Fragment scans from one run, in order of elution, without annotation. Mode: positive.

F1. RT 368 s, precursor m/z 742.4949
> 87.041 / 12
> 175.136 / 10
> 186.116 / 9
> 215.144 / 15
> 244.168 / 12
> 273.186 / 16
> 331.214 / 18
> 389.245 / 14
> 447.293 / 10
> 448.287 / 9
> 505.337 / 22
> 621.422 / 20
> 739.563 / 42
> 742.495 / 100

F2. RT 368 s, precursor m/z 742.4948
> 117.089 / 23
> 175.132 / 11
> 186.123 / 15
> 215.144 / 10
> 233.177 / 10
> 244.161 / 10
> 272.174 / 9
> 389.252 / 9
> 429.385 / 8
> 448.288 / 8
> 739.566 / 24
> 740.523 / 16
> 740.579 / 14
> 742.493 / 100

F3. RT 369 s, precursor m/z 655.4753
> 108.083 / 2
> 173.069 / 1
> 175.131 / 1
> 337.106 / 7
> 338.104 / 5
> 339.114 / 3
> 389.254 / 2
> 423.363 / 1
> 452.378 / 1
> 509.422 / 2
> 652.518 / 3
> 653.442 / 2
> 653.510 / 2
> 655.475 / 100

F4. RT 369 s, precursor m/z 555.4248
> 137.131 / 7
> 285.196 / 6
> 338.112 / 9
> 369.170 / 7
> 379.351 / 6
> 381.288 / 8
> 411.353 / 6
> 480.075 / 7
> 515.183 / 8
> 539.433 / 8
> 553.403 / 12
> 553.461 / 12
> 553.856 / 7
> 555.424 / 100

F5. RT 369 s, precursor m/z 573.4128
> 149.128 / 13
> 261.108 / 13
> 277.217 / 23
> 317.171 / 62
> 318.175 / 13
> 337.106 / 17
> 395.088 / 11
> 413.375 / 18
> 414.002 / 12
> 570.434 / 35
> 571.340 / 17
> 571.407 / 18
> 571.465 / 34
> 573.417 / 100

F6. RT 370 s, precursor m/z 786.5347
> 87.040 / 9
> 337.103 / 8
> 337.162 / 6
> 365.139 / 23
> 366.141 / 16
> 471.339 / 8
> 767.213 / 8
> 783.529 / 47
> 783.602 / 34
> 783.872 / 28
> 784.206 / 45
> 784.532 / 21
> 784.596 / 21
> 786.541 / 100

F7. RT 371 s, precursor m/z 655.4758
> 117.086 / 2
> 137.104 / 2
> 157.102 / 2
> 166.127 / 3
> 177.125 / 2
> 255.159 / 2
> 301.197 / 2
> 337.104 / 5
> 338.107 / 5
> 339.112 / 2
> 389.254 / 2
> 653.407 / 2
> 653.497 / 4
> 655.477 / 100

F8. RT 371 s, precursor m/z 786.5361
> 244.166 / 4
> 337.104 / 4
> 365.139 / 12
> 366.140 / 4
> 389.249 / 3
> 783.203 / 5
> 783.599 / 15
> 783.873 / 24
> 784.055 / 4
> 784.208 / 11
> 784.565 / 11
> 784.642 / 3
> 784.878 / 4
> 786.539 / 100

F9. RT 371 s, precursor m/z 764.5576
> 99.076 / 28
> 101.092 / 28
> 108.082 / 76
> 115.070 / 22
> 117.088 / 74
> 137.103 / 20
> 157.122 / 17
> 166.127 / 43
> 175.131 / 79
> 204.148 / 26
> 224.170 / 16
> 233.174 / 100
> 262.193 / 26
> 291.226 / 25

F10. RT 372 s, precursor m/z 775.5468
> 99.075 / 37
> 117.088 / 83
> 157.102 / 45
> 157.118 / 40
> 175.130 / 48
> 186.122 / 70
> 215.144 / 80
> 244.165 / 77
> 273.188 / 100
> 302.209 / 42
> 331.233 / 55
> 389.256 / 38
> 505.340 / 38
> 621.415 / 44

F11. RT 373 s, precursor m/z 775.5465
> 101.094 / 27
> 117.087 / 35
> 175.132 / 33
> 186.124 / 100
> 215.145 / 66
> 244.164 / 32
> 273.187 / 49
> 302.207 / 37
> 389.259 / 34
> 447.294 / 31
> 505.336 / 33
> 563.376 / 33
> 621.419 / 39
> 737.490 / 35

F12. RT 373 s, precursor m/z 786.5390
> 215.144 / 3
> 331.227 / 2
> 365.131 / 5
> 366.142 / 2
> 617.477 / 2
> 776.053 / 2
> 783.552 / 5
> 783.605 / 5
> 783.864 / 7
> 784.060 / 3
> 784.182 / 2
> 784.553 / 5
> 784.602 / 6
> 786.538 / 100

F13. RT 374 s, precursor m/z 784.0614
> 117.090 / 53
> 157.102 / 23
> 175.130 / 39
> 215.148 / 22
> 233.173 / 30
> 301.201 / 22
> 365.135 / 100
> 505.323 / 29
> 563.375 / 29
> 679.459 / 31
> 781.598 / 40
> 781.659 / 22
> 782.547 / 31
> 784.066 / 42

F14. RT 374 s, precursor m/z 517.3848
> 101.093 / 7
> 111.112 / 7
> 121.059 / 8
> 161.144 / 7
> 166.130 / 9
> 175.133 / 7
> 233.115 / 86
> 235.128 / 13
> 251.126 / 8
> 262.154 / 9
> 358.347 / 8
> 459.315 / 8
> 515.391 / 12
> 517.386 / 100

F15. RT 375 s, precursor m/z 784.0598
> 117.088 / 51
> 175.132 / 49
> 365.136 / 62
> 505.334 / 46
> 613.515 / 32
> 679.472 / 29
> 775.542 / 34
> 776.054 / 41
> 780.433 / 28
> 781.176 / 29
> 781.625 / 91
> 782.187 / 46
> 782.546 / 29
> 784.056 / 100

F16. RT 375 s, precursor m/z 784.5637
> 117.089 / 27
> 157.120 / 30
> 186.123 / 34
> 215.147 / 27
> 302.210 / 41
> 365.132 / 50
> 387.236 / 24
> 447.293 / 36
> 475.816 / 25
> 621.436 / 28
> 679.450 / 60
> 781.193 / 33
> 781.609 / 100
> 782.565 / 66

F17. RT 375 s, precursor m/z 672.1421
> 108.084 / 24
> 117.087 / 26
> 137.105 / 33
> 175.128 / 18
> 189.163 / 13
> 195.151 / 14
> 215.156 / 22
> 224.167 / 32
> 273.192 / 18
> 339.231 / 38
> 507.418 / 41
> 669.441 / 14
> 669.522 / 100
> 670.529 / 75

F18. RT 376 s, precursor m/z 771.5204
> 117.087 / 50
> 175.131 / 31
> 186.126 / 35
> 215.143 / 44
> 233.177 / 22
> 302.207 / 30
> 389.254 / 30
> 447.292 / 32
> 563.374 / 22
> 621.419 / 27
> 679.462 / 21
> 737.506 / 22
> 769.672 / 37
> 771.514 / 100

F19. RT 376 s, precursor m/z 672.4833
> 115.072 / 16
> 117.086 / 41
> 118.090 / 15
> 137.104 / 21
> 175.131 / 18
> 186.125 / 20
> 233.176 / 31
> 273.191 / 16
> 425.376 / 22
> 505.334 / 16
> 507.423 / 21
> 508.418 / 24
> 669.522 / 100
> 670.526 / 77

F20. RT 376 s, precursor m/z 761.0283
> 99.078 / 35
> 108.083 / 53
> 117.089 / 61
> 137.102 / 29
> 166.127 / 33
> 175.132 / 100
> 176.138 / 22
> 204.151 / 39
> 233.175 / 67
> 262.201 / 28
> 291.217 / 30
> 425.318 / 22
> 757.517 / 20
> 759.496 / 19

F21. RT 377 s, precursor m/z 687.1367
> 115.073 / 7
> 117.091 / 8
> 205.193 / 6
> 215.142 / 6
> 229.158 / 6
> 262.127 / 6
> 277.143 / 6
> 283.263 / 8
> 563.361 / 6
> 684.535 / 13
> 684.631 / 7
> 685.477 / 11
> 685.553 / 11
> 687.136 / 100

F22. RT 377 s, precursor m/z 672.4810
> 99.075 / 16
> 108.083 / 32
> 137.105 / 18
> 175.131 / 24
> 186.120 / 32
> 205.198 / 17
> 215.150 / 21
> 233.178 / 27
> 273.184 / 20
> 339.225 / 31
> 425.381 / 20
> 508.417 / 20
> 669.527 / 100
> 670.526 / 75

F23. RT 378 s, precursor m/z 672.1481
> 99.076 / 25
> 108.080 / 46
> 117.088 / 19
> 137.103 / 41
> 175.133 / 27
> 215.147 / 18
> 233.173 / 30
> 234.837 / 12
> 339.225 / 21
> 411.367 / 17
> 425.382 / 12
> 506.335 / 18
> 669.524 / 100
> 670.526 / 66

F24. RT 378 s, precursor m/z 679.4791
> 186.126 / 10
> 247.830 / 14
> 248.163 / 9
> 337.104 / 45
> 338.108 / 11
> 365.139 / 100
> 366.139 / 37
> 380.256 / 13
> 380.747 / 12
> 409.271 / 9
> 438.784 / 8
> 496.340 / 12
> 525.852 / 9
> 677.478 / 14

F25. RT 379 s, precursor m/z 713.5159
> 113.041 / 1
> 175.108 / 1
> 224.163 / 1
> 262.248 / 1
> 411.362 / 2
> 567.464 / 2
> 648.995 / 1
> 680.430 / 1
> 709.562 / 1
> 710.590 / 1
> 710.640 / 1
> 711.573 / 6
> 711.642 / 1
> 713.518 / 100

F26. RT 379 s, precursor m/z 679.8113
> 186.124 / 8
> 215.145 / 11
> 248.156 / 9
> 273.180 / 8
> 337.103 / 50
> 365.138 / 100
> 366.145 / 17
> 380.251 / 9
> 438.290 / 8
> 447.292 / 12
> 496.324 / 12
> 497.326 / 8
> 677.445 / 10
> 677.513 / 10

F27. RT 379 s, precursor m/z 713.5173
> 108.084 / 2
> 160.107 / 1
> 163.111 / 1
> 233.125 / 1
> 247.024 / 1
> 401.210 / 2
> 431.439 / 1
> 567.456 / 3
> 676.379 / 3
> 710.532 / 2
> 710.607 / 3
> 711.492 / 2
> 711.569 / 10
> 713.517 / 100

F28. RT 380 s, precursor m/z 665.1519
> 87.040 / 49
> 108.083 / 74
> 115.070 / 26
> 117.086 / 100
> 137.105 / 26
> 175.133 / 36
> 195.145 / 34
> 233.175 / 70
> 495.255 / 35
> 607.391 / 30
> 661.496 / 28
> 662.350 / 26
> 662.456 / 25
> 663.459 / 76

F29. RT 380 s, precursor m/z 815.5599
> 157.104 / 7
> 191.107 / 6
> 265.251 / 5
> 273.181 / 4
> 365.132 / 5
> 389.258 / 5
> 410.354 / 8
> 634.583 / 6
> 635.572 / 5
> 811.614 / 8
> 813.084 / 10
> 813.543 / 6
> 813.600 / 13
> 815.565 / 100

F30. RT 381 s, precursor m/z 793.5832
> 99.075 / 28
> 101.091 / 30
> 108.084 / 34
> 115.071 / 23
> 117.088 / 22
> 137.102 / 26
> 166.128 / 34
> 175.133 / 100
> 195.149 / 43
> 204.153 / 45
> 233.175 / 48
> 262.194 / 28
> 291.222 / 49
> 349.260 / 23

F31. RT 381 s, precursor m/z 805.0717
> 115.072 / 44
> 117.086 / 93
> 175.131 / 61
> 186.125 / 87
> 215.145 / 100
> 244.165 / 94
> 273.186 / 77
> 302.209 / 68
> 331.228 / 75
> 389.255 / 41
> 447.296 / 66
> 505.338 / 67
> 563.375 / 42
> 621.425 / 39

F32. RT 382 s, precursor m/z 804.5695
> 115.071 / 32
> 117.087 / 35
> 175.130 / 53
> 186.123 / 88
> 215.147 / 79
> 233.175 / 38
> 244.165 / 85
> 273.186 / 100
> 302.207 / 51
> 331.230 / 39
> 447.293 / 34
> 505.341 / 34
> 621.416 / 40
> 801.035 / 33

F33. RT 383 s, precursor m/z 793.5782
> 99.077 / 29
> 101.095 / 20
> 108.082 / 39
> 115.072 / 28
> 117.087 / 64
> 137.104 / 57
> 157.121 / 52
> 166.124 / 31
> 175.132 / 100
> 204.157 / 38
> 233.174 / 86
> 234.174 / 23
> 262.197 / 42
> 291.216 / 33

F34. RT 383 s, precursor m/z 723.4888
> 117.089 / 4
> 439.203 / 11
> 495.267 / 23
> 496.269 / 13
> 551.330 / 28
> 552.330 / 11
> 607.391 / 42
> 608.396 / 22
> 609.403 / 4
> 663.454 / 100
> 664.458 / 53
> 665.460 / 12
> 685.438 / 25
> 686.440 / 12

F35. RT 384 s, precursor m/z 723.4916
> 117.087 / 3
> 439.202 / 3
> 495.267 / 14
> 496.273 / 4
> 551.330 / 22
> 552.331 / 10
> 607.393 / 41
> 608.394 / 17
> 609.396 / 3
> 663.455 / 100
> 664.457 / 46
> 665.459 / 11
> 685.435 / 26
> 686.436 / 6

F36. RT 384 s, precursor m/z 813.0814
> 157.120 / 29
> 175.134 / 36
> 244.168 / 45
> 369.252 / 30
> 505.336 / 28
> 563.376 / 27
> 652.585 / 39
> 653.591 / 35
> 679.463 / 54
> 738.500 / 33
> 797.055 / 24
> 809.620 / 30
> 810.577 / 26
> 813.084 / 100

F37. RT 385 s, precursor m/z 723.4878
> 439.204 / 7
> 495.265 / 16
> 496.271 / 5
> 551.329 / 32
> 552.331 / 7
> 607.392 / 42
> 608.393 / 15
> 609.393 / 4
> 663.454 / 100
> 664.458 / 48
> 665.461 / 11
> 666.460 / 3
> 685.437 / 20
> 686.441 / 8

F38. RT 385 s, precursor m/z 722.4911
> 383.142 / 3
> 439.204 / 5
> 495.266 / 16
> 496.268 / 4
> 551.329 / 19
> 552.333 / 10
> 607.391 / 29
> 608.391 / 10
> 663.454 / 100
> 664.457 / 43
> 665.462 / 8
> 685.435 / 15
> 686.437 / 3

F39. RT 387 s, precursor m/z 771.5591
> 166.126 / 5
> 179.004 / 6
> 360.253 / 4
> 415.351 / 4
> 423.366 / 5
> 505.383 / 4
> 607.403 / 5
> 691.491 / 10
> 737.489 / 6
> 768.600 / 5
> 769.549 / 4
> 769.600 / 10
> 769.677 / 26
> 771.557 / 100

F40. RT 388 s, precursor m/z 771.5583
> 109.070 / 4
> 110.069 / 4
> 117.091 / 6
> 137.104 / 5
> 175.132 / 10
> 195.821 / 4
> 349.266 / 4
> 691.479 / 6
> 692.501 / 7
> 768.588 / 4
> 769.557 / 5
> 769.614 / 14
> 769.682 / 23
> 771.556 / 100

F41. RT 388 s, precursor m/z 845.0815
> 163.075 / 12
> 193.110 / 8
> 264.175 / 11
> 305.114 / 8
> 393.251 / 8
> 534.600 / 9
> 683.649 / 10
> 841.640 / 33
> 842.105 / 21
> 842.268 / 12
> 842.523 / 10
> 842.558 / 12
> 843.578 / 27
> 845.083 / 100

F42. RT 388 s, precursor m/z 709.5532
> 99.075 / 9
> 157.123 / 13
> 193.061 / 9
> 337.093 / 9
> 365.136 / 78
> 366.137 / 30
> 367.154 / 9
> 418.887 / 10
> 424.827 / 10
> 707.385 / 16
> 707.489 / 15
> 707.544 / 22
> 707.586 / 9
> 709.557 / 100

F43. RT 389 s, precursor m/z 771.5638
> 117.086 / 6
> 157.117 / 5
> 166.132 / 10
> 195.149 / 7
> 244.152 / 9
> 273.173 / 7
> 307.264 / 6
> 563.370 / 7
> 691.452 / 7
> 691.494 / 13
> 692.493 / 9
> 769.625 / 11
> 769.673 / 29
> 771.557 / 100

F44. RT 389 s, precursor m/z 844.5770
> 217.116 / 7
> 264.179 / 6
> 321.897 / 6
> 814.556 / 6
> 836.500 / 6
> 841.576 / 9
> 841.634 / 16
> 841.690 / 9
> 841.891 / 7
> 842.252 / 8
> 842.583 / 8
> 842.634 / 14
> 842.757 / 6
> 844.576 / 100

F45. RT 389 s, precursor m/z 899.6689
> 129.094 / 6
> 241.160 / 6
> 251.128 / 6
> 275.173 / 8
> 283.273 / 6
> 319.150 / 6
> 337.161 / 6
> 430.095 / 6
> 601.191 / 6
> 837.073 / 6
> 841.915 / 6
> 896.267 / 6
> 897.648 / 8
> 899.680 / 100

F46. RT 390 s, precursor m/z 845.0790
> 117.089 / 4
> 185.077 / 4
> 185.119 / 4
> 273.186 / 5
> 371.099 / 3
> 622.439 / 4
> 841.580 / 4
> 842.105 / 11
> 842.235 / 4
> 842.558 / 7
> 842.603 / 10
> 843.100 / 5
> 843.571 / 15
> 845.080 / 100

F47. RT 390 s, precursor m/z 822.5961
> 99.074 / 27
> 101.093 / 32
> 115.072 / 34
> 117.087 / 46
> 137.106 / 30
> 157.122 / 25
> 166.126 / 69
> 175.131 / 88
> 195.153 / 23
> 233.176 / 100
> 262.195 / 42
> 291.215 / 71
> 320.237 / 24
> 820.591 / 24

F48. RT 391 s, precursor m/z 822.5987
> 99.077 / 46
> 108.081 / 47
> 115.072 / 39
> 117.087 / 48
> 157.121 / 43
> 175.130 / 100
> 195.146 / 25
> 204.154 / 26
> 233.172 / 70
> 262.196 / 18
> 291.209 / 37
> 291.725 / 17
> 349.260 / 22
> 599.435 / 13

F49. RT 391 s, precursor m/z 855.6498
> 101.095 / 11
> 117.086 / 9
> 166.129 / 11
> 175.131 / 22
> 229.158 / 6
> 262.206 / 6
> 290.716 / 6
> 308.270 / 10
> 351.255 / 6
> 601.446 / 6
> 852.079 / 7
> 852.574 / 11
> 853.625 / 31
> 855.652 / 100

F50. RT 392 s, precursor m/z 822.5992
> 99.077 / 32
> 108.081 / 47
> 117.088 / 78
> 137.104 / 36
> 157.120 / 29
> 159.138 / 23
> 166.125 / 40
> 173.115 / 20
> 175.132 / 100
> 204.154 / 31
> 233.175 / 95
> 262.197 / 44
> 291.219 / 28
> 320.238 / 19

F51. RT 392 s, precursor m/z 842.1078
> 117.087 / 66
> 157.102 / 75
> 175.128 / 40
> 186.123 / 47
> 211.130 / 34
> 215.164 / 33
> 279.192 / 32
> 389.257 / 41
> 445.273 / 32
> 563.378 / 40
> 737.496 / 68
> 800.981 / 32
> 839.642 / 60
> 842.097 / 100

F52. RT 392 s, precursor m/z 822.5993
> 99.077 / 26
> 101.093 / 24
> 108.082 / 28
> 115.072 / 33
> 117.088 / 74
> 137.105 / 28
> 157.119 / 31
> 166.126 / 44
> 175.132 / 99
> 204.152 / 49
> 233.174 / 100
> 262.196 / 45
> 291.216 / 55
> 349.260 / 24

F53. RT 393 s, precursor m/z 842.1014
> 115.070 / 61
> 117.088 / 51
> 186.117 / 46
> 215.145 / 50
> 233.174 / 67
> 243.804 / 43
> 351.241 / 44
> 365.138 / 63
> 447.313 / 52
> 505.346 / 46
> 563.384 / 94
> 680.454 / 47
> 839.634 / 60
> 842.107 / 100

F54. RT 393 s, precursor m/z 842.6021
> 117.086 / 33
> 175.132 / 22
> 177.121 / 32
> 186.121 / 54
> 215.142 / 32
> 221.082 / 22
> 273.186 / 34
> 302.211 / 27
> 447.298 / 27
> 563.371 / 27
> 622.418 / 22
> 839.594 / 27
> 840.660 / 34
> 842.614 / 100

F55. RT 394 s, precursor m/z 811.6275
> 87.036 / 5
> 87.079 / 6
> 99.075 / 5
> 117.087 / 9
> 175.129 / 9
> 283.257 / 5
> 284.270 / 11
> 307.261 / 5
> 365.129 / 5
> 563.379 / 6
> 808.041 / 6
> 808.727 / 5
> 809.606 / 12
> 811.625 / 100

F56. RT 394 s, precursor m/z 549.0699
> 87.039 / 27
> 108.081 / 36
> 115.072 / 55
> 117.089 / 100
> 137.104 / 45
> 157.121 / 38
> 166.128 / 30
> 175.131 / 53
> 233.175 / 52
> 253.194 / 17
> 262.258 / 23
> 291.210 / 18
> 546.427 / 30
> 547.391 / 17

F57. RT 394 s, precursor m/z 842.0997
> 81.027 / 16
> 117.087 / 21
> 233.171 / 18
> 291.212 / 24
> 331.719 / 18
> 389.251 / 24
> 447.274 / 19
> 447.303 / 22
> 505.337 / 27
> 563.383 / 22
> 621.420 / 27
> 737.502 / 18
> 839.656 / 21
> 842.101 / 100

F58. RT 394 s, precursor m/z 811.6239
> 115.072 / 11
> 117.088 / 6
> 166.123 / 6
> 167.134 / 6
> 247.830 / 7
> 283.263 / 7
> 289.199 / 6
> 409.282 / 9
> 525.866 / 6
> 774.550 / 6
> 808.552 / 7
> 809.596 / 5
> 809.697 / 7
> 811.629 / 100

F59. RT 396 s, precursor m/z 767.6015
> 123.087 / 3
> 213.006 / 4
> 233.176 / 4
> 307.265 / 8
> 308.270 / 5
> 337.104 / 4
> 425.216 / 4
> 540.339 / 3
> 764.523 / 4
> 764.571 / 5
> 764.654 / 4
> 765.584 / 9
> 765.663 / 4
> 767.601 / 100

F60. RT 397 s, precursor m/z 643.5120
> 101.053 / 1
> 117.088 / 1
> 137.006 / 2
> 165.086 / 1
> 261.194 / 1
> 278.180 / 1
> 408.307 / 2
> 601.489 / 1
> 640.447 / 1
> 640.604 / 1
> 641.446 / 1
> 641.495 / 5
> 641.555 / 3
> 643.512 / 100

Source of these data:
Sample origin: Homo sapiens
MS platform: maXis
Material: skin
Clinical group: healthy
Title: DrugMetabolism
MassIVE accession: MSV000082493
